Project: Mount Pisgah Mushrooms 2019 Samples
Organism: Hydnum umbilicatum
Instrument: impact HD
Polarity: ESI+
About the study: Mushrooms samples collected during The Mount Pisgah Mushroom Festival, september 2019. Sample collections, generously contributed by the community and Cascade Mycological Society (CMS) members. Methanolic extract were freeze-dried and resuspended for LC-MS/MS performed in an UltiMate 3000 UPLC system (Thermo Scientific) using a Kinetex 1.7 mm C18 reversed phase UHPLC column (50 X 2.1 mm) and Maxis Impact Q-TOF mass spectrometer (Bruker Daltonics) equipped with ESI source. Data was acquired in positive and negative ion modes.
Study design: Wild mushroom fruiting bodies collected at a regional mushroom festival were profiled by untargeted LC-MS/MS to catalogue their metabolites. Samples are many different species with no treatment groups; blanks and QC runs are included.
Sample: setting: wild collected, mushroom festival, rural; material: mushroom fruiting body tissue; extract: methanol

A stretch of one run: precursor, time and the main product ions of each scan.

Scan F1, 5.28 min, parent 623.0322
269.924 6
331.944 12
351.951 8
393.965 18
413.971 11
415.968 12
455.984 20
457.982 6
475.990 23
477.987 37
540.004 92
541.008 9
558.015 29
623.031 100

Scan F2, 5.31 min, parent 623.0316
289.932 7
331.943 8
351.951 7
393.963 21
413.970 13
415.965 13
455.982 18
457.980 5
475.991 19
477.985 35
540.004 91
541.007 9
558.015 30
623.031 100

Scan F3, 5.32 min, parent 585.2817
128.038 8
293.139 40
311.121 27
311.151 32
312.154 15
315.110 41
316.113 10
317.139 22
317.201 17
329.132 57
330.137 12
347.144 16
583.354 14
585.282 100

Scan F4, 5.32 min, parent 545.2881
117.045 55
131.062 62
155.064 53
167.065 56
193.083 75
203.067 55
205.084 81
207.098 63
219.100 99
231.101 74
233.116 100
245.119 67
527.277 61
545.289 63

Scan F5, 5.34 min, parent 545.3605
131.062 26
181.082 25
193.083 28
195.098 24
205.084 34
207.099 30
219.101 52
231.102 31
233.117 52
245.118 31
247.133 30
259.135 28
273.170 29
545.361 100

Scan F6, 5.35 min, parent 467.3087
218.065 2
236.111 6
273.172 2
449.297 5
450.299 3
465.293 51
467.308 100

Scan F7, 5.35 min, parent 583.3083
299.114 3
311.121 42
312.125 8
329.133 100
330.136 21
347.144 28
348.146 5

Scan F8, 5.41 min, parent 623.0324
289.931 5
311.151 11
331.944 10
335.209 16
393.963 16
413.971 12
415.968 9
455.983 15
475.989 18
477.985 29
540.003 78
541.007 6
558.015 27
623.032 100

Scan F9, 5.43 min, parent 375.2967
157.080 30
195.099 28
197.114 16
208.107 16
209.115 28
221.117 15
222.123 15
223.134 31
235.133 41
249.149 67
250.157 61
251.164 32
331.148 13
375.295 100

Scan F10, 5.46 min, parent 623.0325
289.933 6
331.943 10
351.950 6
393.963 17
413.970 12
415.969 9
455.982 16
457.981 4
475.990 13
477.986 31
540.003 94
541.007 10
558.015 28
623.031 100

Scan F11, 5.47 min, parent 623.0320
289.931 6
331.943 11
351.951 7
393.963 15
413.970 14
415.966 12
455.983 17
457.980 6
475.989 17
477.985 33
540.004 85
541.008 10
558.015 27
623.031 100

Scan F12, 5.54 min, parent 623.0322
311.152 11
321.171 14
331.944 10
335.211 13
393.965 18
415.967 10
455.982 14
475.990 18
477.985 33
540.004 87
541.007 9
558.015 24
621.376 21
623.032 100
